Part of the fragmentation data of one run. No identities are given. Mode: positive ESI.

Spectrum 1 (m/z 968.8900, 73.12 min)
Product m/z | INTENSITY
952.0237 | 1000
951.3069 | 294
647.7809 | 263
622.8190 | 241
621.7828 | 167
640.3426 | 148
950.3253 | 141
639.4246 | 122
669.7217 | 100
623.6874 | 98
712.7141 | 97
909.4633 | 74
628.9787 | 53
791.9495 | 50
599.4443 | 49
843.1721 | 49
424.0369 | 49
924.8793 | 47
683.6446 | 46
788.2557 | 45
727.7600 | 43
681.6036 | 42
686.6095 | 41
565.5866 | 39
667.7443 | 39
239.0441 | 39
711.5853 | 37
666.6099 | 37

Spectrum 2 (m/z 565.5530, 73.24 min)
Product m/z | INTENSITY
309.2649 | 1000
253.1945 | 449
291.3438 | 390
297.3341 | 295
197.1767 | 259
155.1668 | 259
281.3102 | 254
239.2144 | 244
141.1336 | 215
183.1381 | 209
127.1160 | 204
547.5912 | 177
211.1710 | 168
113.1195 | 121
225.2578 | 112
327.3658 | 98
556.8138 | 95
341.3279 | 94
548.4229 | 80
353.3702 | 71
165.1745 | 70
557.4598 | 53
123.1230 | 51
257.2594 | 51
151.1899 | 49
207.1501 | 48
282.2963 | 42
137.1188 | 40

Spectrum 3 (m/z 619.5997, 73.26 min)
Product m/z | INTENSITY
363.3734 | 1000
391.4818 | 651
345.3687 | 560
373.4151 | 335
601.4820 | 143
205.1268 | 113
337.3820 | 111
281.1473 | 94
247.2881 | 94
297.2086 | 93
149.1782 | 82
602.6439 | 78
219.1762 | 74
193.2181 | 73
165.0815 | 70
177.1518 | 70
151.1901 | 62
279.3374 | 62
323.3784 | 60
163.1675 | 60
135.0489 | 57
335.4066 | 56
293.2914 | 56
392.6663 | 53
239.2932 | 51
307.3199 | 51
179.1444 | 51
364.3957 | 49

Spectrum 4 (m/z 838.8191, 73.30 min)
Product m/z | INTENSITY
184.0725 | 1000
565.5149 | 138
236.0279 | 129
292.3000 | 96
551.5002 | 61
185.0767 | 56
653.5499 | 49
109.1005 | 47
655.6073 | 40
95.0855 | 37
364.8984 | 31
295.2153 | 30
146.9818 | 29
370.1077 | 28
734.3475 | 28
607.5787 | 27
96.8784 | 26
210.1770 | 26
237.7506 | 24
337.1011 | 24
266.7527 | 23
190.0768 | 22

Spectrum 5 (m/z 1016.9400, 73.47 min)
Product m/z | INTENSITY
717.7217 | 1000
716.7361 | 749
999.9693 | 540
605.5774 | 396
604.6024 | 393
715.6827 | 345
603.6130 | 174
689.6677 | 127
688.6743 | 106
633.7097 | 106
714.6996 | 86
632.7843 | 82
931.6512 | 67
607.6497 | 67
606.6385 | 58
981.9728 | 55
649.6099 | 42
743.7678 | 39
631.9980 | 37
687.7192 | 35
999.0383 | 29
685.6199 | 28
932.6591 | 24
635.5987 | 24
691.7827 | 23
660.6826 | 23
661.7002 | 23
761.7101 | 22

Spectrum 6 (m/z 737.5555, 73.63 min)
Product m/z | INTENSITY
451.4569 | 1000
263.2689 | 969
663.4943 | 662
425.4249 | 558
720.6074 | 500
719.7283 | 429
184.1142 | 380
664.5747 | 355
677.3149 | 250
519.3262 | 221
378.3682 | 216
351.3733 | 212
681.5188 | 209
475.3815 | 196
579.0846 | 162
419.3321 | 132
269.3256 | 128
596.6795 | 122
645.6253 | 118
185.1638 | 111
161.1994 | 109
679.4594 | 101
613.6862 | 101
601.7278 | 98
702.5432 | 94
705.4726 | 94
187.1081 | 90
183.0560 | 86

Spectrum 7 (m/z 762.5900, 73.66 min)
Product m/z | INTENSITY
184.0278 | 1000
185.0193 | 235
577.5674 | 124
186.0268 | 76
378.3471 | 48
744.7709 | 34
621.6885 | 28

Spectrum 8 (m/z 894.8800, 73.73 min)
Product m/z | INTENSITY
593.5572 | 1000
607.5875 | 551
621.6966 | 543
565.6257 | 361
579.5868 | 165
551.6020 | 138
635.6835 | 128
620.6677 | 89
877.8667 | 68
594.4197 | 62
595.6130 | 46
810.6677 | 36
537.5653 | 28
809.7622 | 27
613.5783 | 26
649.7066 | 26
566.6415 | 24
612.5983 | 22
876.9711 | 21

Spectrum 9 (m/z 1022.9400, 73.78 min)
Product m/z | INTENSITY
1005.9757 | 1000
692.8218 | 277
675.8660 | 215
738.7833 | 172
654.6483 | 147
676.8250 | 146
677.8489 | 128
749.9118 | 113
1005.1078 | 108
937.8448 | 97
766.7256 | 82
691.8227 | 78
741.7507 | 75
737.7689 | 74
653.6889 | 62
665.7858 | 54
987.9235 | 51
723.9586 | 46
647.8912 | 45
626.5084 | 45
313.3232 | 41
625.4859 | 40
682.6432 | 37
721.7012 | 37
1006.6453 | 34
673.9180 | 33
664.7000 | 32
765.6993 | 32

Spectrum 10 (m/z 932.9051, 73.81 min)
Product m/z | INTENSITY
633.6288 | 1000
915.9890 | 522
605.6397 | 476
631.5954 | 407
659.7584 | 291
603.6082 | 266
577.6331 | 239
287.0155 | 187
673.6020 | 161
661.7174 | 113
632.7691 | 108
604.7126 | 86
914.9418 | 81
635.6978 | 76
687.8790 | 66
630.5788 | 65
607.6489 | 58
650.6287 | 53
579.6569 | 51
549.6237 | 48
651.6384 | 45
668.7951 | 38
675.6152 | 33
627.6312 | 33
288.2090 | 30
796.8336 | 30
608.8140 | 28
580.6053 | 28

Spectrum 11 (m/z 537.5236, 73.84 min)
Product m/z | INTENSITY
520.0302 | 1000
281.2585 | 501
521.1230 | 275
504.1552 | 215
225.2523 | 177
282.1261 | 141
297.3362 | 134
505.2592 | 113
141.1706 | 94
263.2962 | 91
239.2824 | 83
155.1843 | 72
169.1789 | 64
507.5051 | 56
127.1127 | 44
481.3264 | 36
123.1584 | 36
207.1850 | 35
137.0891 | 33
529.3525 | 32
518.7938 | 30
253.2554 | 28
493.4266 | 28
283.1881 | 27
495.4398 | 27
299.3683 | 26
284.2659 | 24
257.2493 | 21

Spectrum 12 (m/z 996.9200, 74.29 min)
Product m/z | INTENSITY
979.9554 | 1000
649.8326 | 348
979.0718 | 160
723.8265 | 93
675.7687 | 80
668.2986 | 66
651.8757 | 65
621.7132 | 63
737.7634 | 63
911.7959 | 51
611.5880 | 49
739.9346 | 39
628.6097 | 36
479.2918 | 35
677.7045 | 34
686.9958 | 34
868.1586 | 34
713.7963 | 33
375.1638 | 33
801.6846 | 33
627.0379 | 32
627.7734 | 30
981.3790 | 28
753.8231 | 28
722.7570 | 26
289.2999 | 26
576.6397 | 25
381.1491 | 25

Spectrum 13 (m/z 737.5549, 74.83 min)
Product m/z | INTENSITY
263.2427 | 1000
663.5728 | 341
719.7451 | 261
184.0445 | 173
613.6608 | 156
475.4584 | 138
601.5679 | 105
425.4722 | 104
185.0735 | 96
720.6319 | 94
438.3829 | 89
678.6316 | 82
419.3168 | 82
591.6790 | 81
607.6933 | 75
608.9195 | 64
694.5961 | 64
547.5975 | 62
300.8132 | 61
177.2118 | 59
336.2072 | 57
378.3121 | 55
603.7154 | 50
650.9851 | 49
527.5096 | 49
495.1152 | 48
439.6845 | 48
625.5665 | 47

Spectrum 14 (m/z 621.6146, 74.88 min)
Product m/z | INTENSITY
365.3861 | 1000
621.6165 | 671
309.3311 | 562
211.2055 | 476
197.2008 | 436
183.2275 | 415
253.2174 | 394
603.6189 | 352
155.1534 | 303
297.3157 | 298
281.2842 | 292
225.2496 | 249
169.1562 | 211
375.4576 | 200
337.3841 | 165
113.1248 | 151
141.1397 | 138
604.6981 | 135
566.3795 | 130
381.4211 | 113
613.1114 | 111
325.3851 | 105
165.1664 | 101
366.2128 | 85
364.7533 | 85
393.3642 | 79
257.2087 | 68
577.4933 | 68

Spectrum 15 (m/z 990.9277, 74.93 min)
Product m/z | INTENSITY
691.7084 | 1000
577.5529 | 895
717.7200 | 882
605.5905 | 517
689.6855 | 438
663.6790 | 165
973.9907 | 140
579.6363 | 47
635.6781 | 24
990.9417 | 23
745.8774 | 23
718.6272 | 22

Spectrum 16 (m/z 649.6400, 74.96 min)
Product m/z | INTENSITY
631.6058 | 1000
392.4402 | 940
393.3729 | 879
239.1516 | 558
374.3947 | 507
632.7955 | 501
391.3879 | 376
375.3401 | 346
297.3441 | 342
169.0445 | 291
211.2454 | 289
373.3783 | 279
593.4669 | 276
365.3957 | 262
619.5933 | 246
183.1626 | 239
253.2604 | 203
364.3077 | 170
197.1956 | 150
165.1680 | 146
510.2107 | 145
348.3823 | 143
149.0207 | 139
366.2617 | 129
267.2415 | 126
339.2712 | 124
225.1734 | 121
369.0605 | 118

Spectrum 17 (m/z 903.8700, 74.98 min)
Product m/z | INTENSITY
647.6794 | 1000
604.6184 | 227
619.7420 | 188
603.6586 | 127
887.0233 | 110
551.6810 | 88
621.7380 | 82
591.7327 | 47
675.7099 | 45
648.5441 | 36
579.5422 | 34
886.2382 | 32
576.6320 | 30
563.7277 | 29
605.6636 | 27
868.8773 | 24
630.7264 | 22
287.0628 | 21

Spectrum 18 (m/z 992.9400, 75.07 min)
Product m/z | INTENSITY
691.7369 | 1000
693.7364 | 922
692.7345 | 734
606.6109 | 705
719.7593 | 689
578.5898 | 688
690.7250 | 622
607.6176 | 613
718.7566 | 512
579.5934 | 474
975.9857 | 256
577.5742 | 215
605.6148 | 198
689.7182 | 136
665.7058 | 115
664.6993 | 105
717.8192 | 103
580.5888 | 60
581.6254 | 56
663.7665 | 52
635.6863 | 38
608.6273 | 29
662.7811 | 21
720.7760 | 20

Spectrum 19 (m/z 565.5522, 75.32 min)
Product m/z | INTENSITY
309.2521 | 1000
253.2972 | 344
547.6217 | 333
291.3153 | 280
297.3276 | 267
548.5186 | 194
155.1765 | 172
239.1744 | 159
169.1716 | 144
183.1617 | 140
141.1644 | 114
299.3546 | 112
127.1291 | 99
341.3477 | 88
113.1194 | 76
211.2067 | 70
123.1207 | 64
221.2686 | 50
439.2086 | 48
353.4144 | 46
282.2942 | 45
257.2431 | 38
314.1287 | 35
556.9124 | 33
193.2497 | 32
137.1552 | 28
310.2012 | 27
125.1534 | 26

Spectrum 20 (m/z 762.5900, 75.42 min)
Product m/z | INTENSITY
184.0029 | 1000
184.9811 | 215
577.5582 | 115
185.9801 | 85
378.2679 | 60
719.5812 | 37
744.5881 | 27
621.6877 | 23

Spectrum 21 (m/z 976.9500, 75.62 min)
Product m/z | INTENSITY
703.7594 | 1000
959.8307 | 968
689.6980 | 693
675.7056 | 610
677.8772 | 451
591.8276 | 367
695.6925 | 248
691.7879 | 241
579.5361 | 215
577.7221 | 214
605.8615 | 208
629.5850 | 196
719.9707 | 195
607.5934 | 178
439.8165 | 171
889.5919 | 168
839.6889 | 153
693.7158 | 148
648.7352 | 147
619.8480 | 146
940.9919 | 143
497.5940 | 135
440.5080 | 130
676.6522 | 128
679.5938 | 126
698.8097 | 125
705.6663 | 120
315.3329 | 116

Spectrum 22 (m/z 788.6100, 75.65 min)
Product m/z | INTENSITY
183.9844 | 1000
729.5858 | 119
603.5764 | 108
745.5823 | 62
647.5787 | 50
771.5872 | 48
730.6192 | 40
185.0389 | 36
770.6323 | 35
524.3701 | 25
506.5097 | 21

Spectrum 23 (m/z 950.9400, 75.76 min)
Product m/z | INTENSITY
677.6761 | 1000
551.5399 | 657
605.6310 | 235
649.6138 | 211
933.9401 | 180
663.7337 | 160
565.6467 | 119
651.5640 | 104
691.6003 | 82
603.6657 | 63
932.9193 | 45
537.6838 | 43
313.1992 | 38
629.6472 | 30
915.9430 | 29
619.7471 | 28
621.5631 | 22
515.5126 | 22
589.8842 | 22
866.7131 | 21
341.2593 | 20

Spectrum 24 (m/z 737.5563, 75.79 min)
Product m/z | INTENSITY
263.1852 | 1000
719.4730 | 772
663.7175 | 475
720.4508 | 356
475.4141 | 234
613.6690 | 188
184.0772 | 147
319.3473 | 139
601.2399 | 130
591.7784 | 115
303.3300 | 114
674.7638 | 98
399.8167 | 96
369.2832 | 91
679.5193 | 89
681.5408 | 87
359.2879 | 75
261.2718 | 71
494.5702 | 68
607.5051 | 68
625.6871 | 66
597.4013 | 62
579.6152 | 62
309.3000 | 58
664.5806 | 57
555.3231 | 57
559.5263 | 50
419.2744 | 49

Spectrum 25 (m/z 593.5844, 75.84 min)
Product m/z | INTENSITY
309.2954 | 1000
585.0621 | 949
325.3387 | 409
575.5361 | 387
281.3058 | 213
253.2583 | 209
267.2529 | 181
183.1646 | 178
576.4072 | 149
533.3982 | 122
155.1497 | 109
127.1684 | 96
169.1634 | 93
197.2148 | 92
286.2706 | 91
327.3650 | 87
337.2766 | 86
211.2414 | 84
537.4262 | 73
577.1826 | 71
113.0708 | 68
535.5910 | 67
563.5393 | 61
239.2851 | 59
355.8791 | 59
343.7707 | 58
459.4230 | 54
285.2780 | 53

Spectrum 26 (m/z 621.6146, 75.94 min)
Product m/z | INTENSITY
365.3965 | 1000
347.3373 | 688
239.2373 | 547
297.2939 | 438
155.1906 | 414
225.2832 | 391
183.1613 | 346
603.5281 | 323
141.1061 | 295
197.2230 | 220
253.3085 | 154
267.2625 | 140
281.2935 | 139
127.1353 | 106
565.4160 | 98
604.4139 | 95
577.5106 | 85
605.4185 | 70
310.3031 | 57
257.3054 | 55
165.2028 | 47
341.3582 | 43
561.4933 | 40
485.6689 | 38
151.1176 | 37
235.2586 | 33
324.1222 | 31
395.2603 | 30

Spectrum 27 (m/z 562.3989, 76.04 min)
Product m/z | INTENSITY
544.4131 | 1000
545.5935 | 457
475.3684 | 303
506.4629 | 246
279.2945 | 228
553.7838 | 222
503.0788 | 154
399.9488 | 147
517.2570 | 136
262.2379 | 131
402.3567 | 120
436.3381 | 104
527.5182 | 103
280.2820 | 92
136.1638 | 88
278.3342 | 88
288.1757 | 87
533.7186 | 86
485.2374 | 81
282.2003 | 76
373.0785 | 75
445.3622 | 74
532.6071 | 74
535.2684 | 73
405.4430 | 71
255.1332 | 67
132.1741 | 58
521.0234 | 58

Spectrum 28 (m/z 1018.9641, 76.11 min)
Product m/z | INTENSITY
605.5877 | 1000
717.7354 | 931
719.7516 | 668
633.6014 | 176
691.7114 | 143
745.7733 | 138
689.6842 | 122
1002.0119 | 71
663.7088 | 55
577.5143 | 52
635.7062 | 32
606.2031 | 30

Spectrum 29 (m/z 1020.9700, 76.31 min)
Product m/z | INTENSITY
719.7017 | 1000
606.6044 | 769
721.7549 | 655
607.6159 | 628
718.6996 | 627
720.7402 | 453
634.6943 | 302
605.5715 | 286
635.6095 | 278
691.6945 | 231
663.6427 | 191
690.6721 | 188
717.8063 | 177
1004.0126 | 115
692.8160 | 98
747.8260 | 95
746.9443 | 92
633.6446 | 87
689.8027 | 79
693.7675 | 73
636.4981 | 57
662.6771 | 51
665.8063 | 47
664.7304 | 39
722.5740 | 27
637.6777 | 22
578.7020 | 22

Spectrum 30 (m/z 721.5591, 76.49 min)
Product m/z | INTENSITY
183.9739 | 1000
595.4290 | 489
606.5121 | 425
661.5519 | 413
704.5336 | 409
185.0948 | 156
597.5648 | 126
580.6646 | 72
703.6387 | 67
469.3003 | 61
578.6408 | 55
483.5441 | 48
605.8729 | 44
592.4370 | 42
596.2609 | 39
467.2867 | 36
665.4625 | 32
594.7160 | 30
686.3510 | 29
671.3629 | 29
454.2870 | 26
464.5248 | 25
581.4327 | 25
465.6558 | 24
621.0139 | 24
457.5056 | 24
604.6671 | 24
450.0978 | 21

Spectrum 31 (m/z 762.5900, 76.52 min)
Product m/z | INTENSITY
184.0181 | 1000
185.0247 | 241
577.6564 | 108
186.1075 | 87
378.3680 | 65
621.5905 | 42
744.7062 | 33

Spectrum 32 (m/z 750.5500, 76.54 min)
Product m/z | INTENSITY
364.2399 | 1000
390.2656 | 828
387.2689 | 526
732.5640 | 396
392.2562 | 303
361.2240 | 178
609.6234 | 137
365.2269 | 93
359.2582 | 77
626.5687 | 51
266.2128 | 50
707.5322 | 49
184.0615 | 48
292.3645 | 32
366.2776 | 31
391.3553 | 26
690.4744 | 25
386.3371 | 23

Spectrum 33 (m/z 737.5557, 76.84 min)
Product m/z | INTENSITY
263.2979 | 1000
663.5469 | 636
719.3722 | 518
613.5552 | 411
720.3320 | 303
601.5527 | 262
227.2112 | 213
602.3478 | 197
729.2895 | 134
677.3967 | 133
591.6886 | 133
691.6839 | 124
369.3288 | 104
449.4470 | 101
639.5967 | 99
184.1639 | 93
702.3840 | 93
359.3543 | 86
678.3627 | 86
475.3221 | 84
607.7725 | 84
693.6093 | 83
614.5247 | 82
522.4274 | 76
464.3677 | 76
680.8121 | 74
494.2702 | 73
578.9517 | 71

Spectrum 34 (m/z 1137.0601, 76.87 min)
Product m/z | INTENSITY
863.9338 | 1000
862.9716 | 526
834.9108 | 256
835.8708 | 255
862.1408 | 116
834.0451 | 43
1119.4595 | 40
865.7816 | 22

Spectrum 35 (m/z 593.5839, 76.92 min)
Product m/z | INTENSITY
585.0783 | 1000
575.5580 | 447
337.3238 | 443
309.3640 | 430
576.5817 | 418
281.3501 | 186
169.1636 | 176
327.3159 | 174
211.1919 | 165
297.2667 | 164
183.2221 | 117
141.0469 | 103
585.8405 | 100
253.2665 | 97
356.1732 | 95
325.3520 | 92
549.5305 | 87
458.8665 | 85
239.2433 | 84
540.8586 | 79
310.3181 | 70
155.2001 | 62
320.2957 | 58
493.3071 | 50
221.0666 | 50
467.2616 | 49
551.4166 | 46
501.6712 | 46

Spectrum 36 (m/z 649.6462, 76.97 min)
Product m/z | INTENSITY
393.4716 | 1000
375.4073 | 760
631.6676 | 514
239.2980 | 434
297.3561 | 406
197.1858 | 355
337.3968 | 324
183.2169 | 295
211.1636 | 295
253.2331 | 291
632.7997 | 205
257.3165 | 139
593.5015 | 87
619.5613 | 85
384.4301 | 79
339.3843 | 73
630.9675 | 62
313.3057 | 61
165.1937 | 55
298.3065 | 54
607.7866 | 51
265.2127 | 46
537.2621 | 46
367.4187 | 45
240.2906 | 43
489.5947 | 43
369.4456 | 40
365.4222 | 36

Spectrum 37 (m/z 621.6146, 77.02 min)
Product m/z | INTENSITY
337.3943 | 1000
604.6052 | 386
169.0856 | 366
319.3484 | 351
267.2920 | 323
325.2745 | 314
211.2498 | 312
603.5751 | 246
225.2346 | 234
197.1911 | 228
353.3589 | 202
393.3556 | 195
565.2952 | 184
141.0720 | 166
577.5029 | 158
297.3712 | 149
613.2701 | 131
253.3086 | 117
113.1408 | 109
575.5225 | 100
338.2354 | 92
429.1244 | 89
291.2179 | 82
346.2964 | 78
366.2038 | 69
555.7545 | 67
137.0732 | 67
562.3068 | 67

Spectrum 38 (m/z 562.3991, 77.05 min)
Product m/z | INTENSITY
544.5404 | 1000
553.8120 | 757
545.5618 | 514
484.4385 | 267
526.5920 | 251
399.3675 | 222
349.2944 | 218
168.0792 | 217
527.5135 | 217
135.1345 | 198
429.2713 | 186
461.3470 | 177
477.3603 | 169
292.3310 | 158
500.3510 | 154
324.3787 | 152
547.3348 | 151
512.7850 | 146
270.0816 | 144
437.3861 | 142
434.3646 | 141
475.4223 | 132
299.3104 | 132
532.6935 | 129
265.2333 | 128
431.2928 | 123
250.2186 | 122
394.2800 | 116

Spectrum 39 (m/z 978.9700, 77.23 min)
Product m/z | INTENSITY
677.7676 | 1000
579.6853 | 811
705.7336 | 713
565.6486 | 485
691.7500 | 485
961.9768 | 140
719.7447 | 98
649.7740 | 94
551.4816 | 53
718.5834 | 48
631.7072 | 46
309.3296 | 39
723.7451 | 38
847.7582 | 34
888.7845 | 32
696.5612 | 32
607.6965 | 32
678.6017 | 31
567.2328 | 29
695.7247 | 29
592.8265 | 28
657.7999 | 27
720.7222 | 26
621.8388 | 26
633.8173 | 26
593.7090 | 26
903.5421 | 26
605.5912 | 25

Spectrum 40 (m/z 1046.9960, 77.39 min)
Product m/z | INTENSITY
661.6318 | 1000
633.6170 | 571
747.7495 | 569
717.6793 | 501
689.6847 | 478
663.6509 | 426
745.8134 | 225
773.8441 | 175
1030.0853 | 137
691.7737 | 98
605.6047 | 93
719.8622 | 62
635.6993 | 50
662.7519 | 33
748.6987 | 29
775.7745 | 28

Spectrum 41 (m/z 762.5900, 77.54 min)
Product m/z | INTENSITY
184.0109 | 1000
184.9648 | 135
577.6144 | 126
186.0206 | 101
378.3717 | 60
621.5754 | 41
745.6235 | 29
719.5577 | 26

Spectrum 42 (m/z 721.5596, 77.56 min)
Product m/z | INTENSITY
184.0402 | 1000
595.4099 | 907
661.5219 | 592
704.5828 | 540
606.4053 | 267
185.0583 | 253
597.5554 | 165
580.6028 | 140
469.3510 | 135
692.0532 | 75
703.6838 | 66
675.5374 | 49
479.5740 | 48
643.6411 | 44
708.0441 | 41
677.4735 | 41
361.3245 | 41
592.6417 | 39
596.3497 | 35
257.1879 | 31
507.3092 | 30
412.7352 | 30
327.9762 | 27
575.6267 | 27
467.3288 | 27
679.8615 | 26
529.5433 | 26
620.5459 | 25

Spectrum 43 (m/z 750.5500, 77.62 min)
Product m/z | INTENSITY
364.2442 | 1000
390.2520 | 882
387.3469 | 465
732.5680 | 427
392.2945 | 288
361.2448 | 162
609.6019 | 133
359.2197 | 90
707.5522 | 83
365.2538 | 82
391.3305 | 37
266.2763 | 36
184.1248 | 29
733.6412 | 27
626.5665 | 24

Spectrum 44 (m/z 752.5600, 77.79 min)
Product m/z | INTENSITY
392.3154 | 1000
361.2424 | 289
734.6119 | 223
364.2738 | 138
611.6492 | 85
389.3131 | 68
390.3384 | 30
709.5925 | 22
391.3878 | 20

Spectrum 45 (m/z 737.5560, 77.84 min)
Product m/z | INTENSITY
263.2283 | 1000
663.5807 | 686
719.5844 | 401
613.6241 | 345
601.5475 | 291
184.0871 | 247
321.2884 | 205
466.3904 | 176
625.4868 | 133
458.3790 | 130
720.5812 | 112
512.4597 | 111
438.4868 | 96
398.4091 | 96
509.5275 | 90
508.5134 | 83
592.8118 | 83
353.3645 | 82
392.7687 | 78
664.7947 | 76
585.7483 | 75
607.3439 | 74
501.3697 | 73
186.0937 | 68
241.1303 | 67
371.3301 | 67
708.7449 | 66
484.3665 | 64

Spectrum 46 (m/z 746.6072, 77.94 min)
Product m/z | INTENSITY
605.6414 | 1000
184.0126 | 647
703.4877 | 239
704.5868 | 69
729.7009 | 40
184.8607 | 24
606.3361 | 20

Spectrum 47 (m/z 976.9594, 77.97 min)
Product m/z | INTENSITY
959.8832 | 1000
591.5972 | 488
851.2495 | 395
840.7617 | 361
942.2261 | 288
673.6693 | 282
579.6899 | 258
677.7974 | 246
958.7667 | 245
845.5415 | 233
917.7802 | 231
695.8411 | 216
687.5723 | 208
547.6406 | 202
472.3359 | 192
481.2123 | 182
871.0287 | 174
608.1270 | 173
428.3657 | 162
636.6319 | 158
705.8104 | 156
675.6182 | 151
891.7811 | 149
708.5626 | 131
592.6232 | 128
601.6172 | 127
921.3331 | 125
656.7151 | 105

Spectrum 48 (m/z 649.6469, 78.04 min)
Product m/z | INTENSITY
631.6661 | 1000
632.7338 | 454
365.3961 | 441
225.2400 | 432
309.3591 | 404
211.1912 | 402
197.0758 | 252
325.3077 | 250
253.2379 | 250
593.3884 | 244
155.0898 | 206
594.4182 | 171
519.4211 | 150
427.5096 | 134
127.0531 | 128
615.0920 | 124
393.4741 | 122
285.2576 | 121
267.2727 | 98
348.3549 | 90
485.4461 | 87
280.3448 | 83
337.3920 | 79
249.1651 | 78
537.4661 | 75
575.4120 | 74
197.8280 | 72
633.4160 | 72

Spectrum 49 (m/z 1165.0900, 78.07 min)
Product m/z | INTENSITY
863.8544 | 1000
891.8898 | 967
890.8894 | 544
862.8498 | 537
889.8784 | 71
861.8484 | 70
892.9788 | 28
864.7204 | 24

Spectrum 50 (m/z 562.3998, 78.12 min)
Product m/z | INTENSITY
544.5568 | 1000
545.4979 | 729
526.6342 | 264
502.6616 | 256
449.2757 | 162
485.2860 | 157
263.3195 | 151
406.8180 | 142
282.1627 | 141
552.0370 | 137
333.2497 | 134
264.2449 | 130
279.2426 | 128
249.1675 | 125
459.7358 | 125
121.1247 | 120
431.2812 | 117
549.1131 | 114
475.4274 | 110
418.7299 | 107
307.3151 | 104
437.1885 | 101
399.2793 | 101
487.2051 | 98
546.2386 | 95
428.3159 | 94
488.3348 | 94
312.0801 | 91

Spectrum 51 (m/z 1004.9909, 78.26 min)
Product m/z | INTENSITY
703.8198 | 1000
987.9523 | 943
920.6596 | 734
591.8254 | 713
731.6631 | 612
986.6171 | 599
856.5233 | 594
905.5223 | 511
337.2236 | 474
659.8591 | 451
388.0828 | 409
590.6797 | 389
991.4136 | 387
619.9042 | 371
556.6459 | 352
696.5640 | 348
592.6786 | 347
605.5906 | 333
869.2427 | 319
690.6427 | 314
887.8766 | 306
745.8177 | 282
719.7736 | 281
706.7406 | 278
943.7789 | 276
215.9942 | 269
378.1766 | 266
838.1732 | 265

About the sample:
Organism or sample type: Homo sapiens
Acquired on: LTQ Orbitrap Velos
Preparation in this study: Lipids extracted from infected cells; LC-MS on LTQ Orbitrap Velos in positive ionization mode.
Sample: method: lipidomics, positive ionization, LTQ Orbitrap Velos; treatment: mock infection; material: cells; dose: MOI 5; strain: 2B4; time: 24 h post-infection
Dataset: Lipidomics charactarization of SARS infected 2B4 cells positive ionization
